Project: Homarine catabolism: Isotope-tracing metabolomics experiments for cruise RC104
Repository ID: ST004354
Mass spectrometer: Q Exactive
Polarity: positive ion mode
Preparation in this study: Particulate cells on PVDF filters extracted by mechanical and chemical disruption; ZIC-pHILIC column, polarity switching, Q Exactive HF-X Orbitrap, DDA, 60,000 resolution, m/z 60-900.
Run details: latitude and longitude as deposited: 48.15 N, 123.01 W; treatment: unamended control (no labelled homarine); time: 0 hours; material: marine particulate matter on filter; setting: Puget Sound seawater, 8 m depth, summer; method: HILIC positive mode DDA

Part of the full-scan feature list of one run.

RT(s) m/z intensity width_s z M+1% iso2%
123 256.175 6.1e4 18 1 10 -
124 100.076 3.6e5 30 1 6 -
129 114.092 1.4e6 23 - - -
129 302.196 2.1e5 15 1 18 -
129 89.060 1.2e5 20 - - -
129 216.159 5.1e4 15 - - -
129 246.206 4.8e4 26 - - -
130 195.123 8.5e6 16 1 9 1
130 212.149 2.2e6 16 1 9 1
130 133.086 2.4e5 17 1 6 -
130 240.180 1.9e5 15 1 11 -
130 130.086 1.5e5 22 1 5 -
130 177.112 1.4e5 17 1 9 -
130 453.343 9.2e4 23 1 25 -
130 174.112 6.2e4 16 1 12 -
133 138.091 1.4e5 25 - - -
133 231.170 1.0e5 17 1 12 -
133 340.259 7.1e4 20 - - -
135 300.165 4.8e4 14 1 15 -
136 324.165 5.1e4 13 - - -
138 307.117 1.2e5 10 1 20 -
138 352.196 9.7e4 9 1 15 -
138 289.128 6.1e4 10 1 12 -
139 356.191 1.5e5 9 1 14 -
139 124.076 4.5e4 25 - - -
140 115.095 8.1e4 23 - - -
140 100.112 5.9e4 16 - - -
142 202.180 2.4e6 16 1 12 1
142 227.175 1.4e6 11 1 13 1
142 229.107 1.1e5 7 - - -
142 201.112 8.6e4 6 - - -
142 217.154 5.3e4 7 - - -
142 264.180 5.0e4 6 - - -
142 396.274 4.5e4 11 1 32 -
142 198.149 4.3e4 6 - - -
143 151.096 5.0e5 7 1 5 2
143 239.139 4.6e5 7 1 12 -
143 168.123 4.3e5 7 1 6 -
143 284.196 2.1e5 9 1 15 -
143 292.175 1.9e5 7 1 14 -
143 312.165 1.3e5 6 - - -
143 132.102 8.4e4 13 - - -
143 264.144 5.9e4 7 - - -
143 295.165 4.9e4 7 - - -
143 342.175 4.9e4 7 - - -
143 102.092 4.5e4 29 - - -
145 203.139 1.5e5 7 - - -
145 110.060 1.1e5 23 - - -
145 237.123 6.8e4 7 - - -
145 280.175 6.1e4 6 - - -
145 217.107 5.9e4 4 - - -
145 252.144 4.4e4 4 - - -
146 284.170 1.1e6 6 1 10 -
146 267.144 3.9e5 6 1 10 -
146 249.133 1.5e5 6 - - -
146 99.044 8.9e4 9 - - -
152 128.954 1.3e5 175 - - -
155 257.113 7.4e4 28 - - -
167 96.045 3.1e5 29 1 5 -
168 260.113 8.3e4 31 1 12 -
171 123.055 9.5e4 28 - - -
181 107.967 9.1e4 48 - - -
206 203.139 6.0e4 42 - - -
211 142.097 5.3e4 28 - - -
229 150.112 9.4e4 42 - - -
230 252.109 3.9e5 37 1 12 -
230 136.062 1.3e5 40 - - -
239 121.040 9.3e4 24 1 7 -
240 139.050 8.1e4 25 1 9 -
243 163.133 1.3e5 33 - - -
243 118.123 4.3e4 34 - - -
257 125.043 4.4e4 31 - - -
261 124.039 7.6e5 28 - - -
272 214.064 2.4e5 37 - - -
275 144.138 5.4e4 24 1 9 -
282 136.062 2.0e5 9 - - -
286 209.102 5.0e4 34 - - -
288 154.053 5.6e4 25 - - -
295 268.104 1.1e6 38 1 11 1
310 136.062 7.2e6 30 1 6 -
310 137.059 1.4e5 17 - - -
314 182.081 7.4e4 32 1 12 -
318 163.133 2.6e5 34 1 9 -
318 259.147 1.8e5 22 1 12 5
318 137.059 1.0e5 6 - - -
318 141.000 9.1e4 34 1 7 -
318 112.062 4.6e4 13 - - -
331 107.967 1.2e5 102 - - -
336 81.045 5.9e4 595 - - -
353 154.053 4.2e5 24 1 4 4
353 199.111 1.0e5 24 1 8 -
359 94.045 8.4e4 35 - - -
366 163.133 1.1e5 6 - - -
367 94.066 2.4e5 29 - - -
367 174.022 1.4e5 26 1 8 -
367 196.108 1.4e5 27 1 11 -
367 200.049 4.8e4 41 - - -
369 138.055 2.7e7 29 1 8 -
369 139.052 1.0e5 23 1 11 -
373 119.060 5.2e4 26 - - -
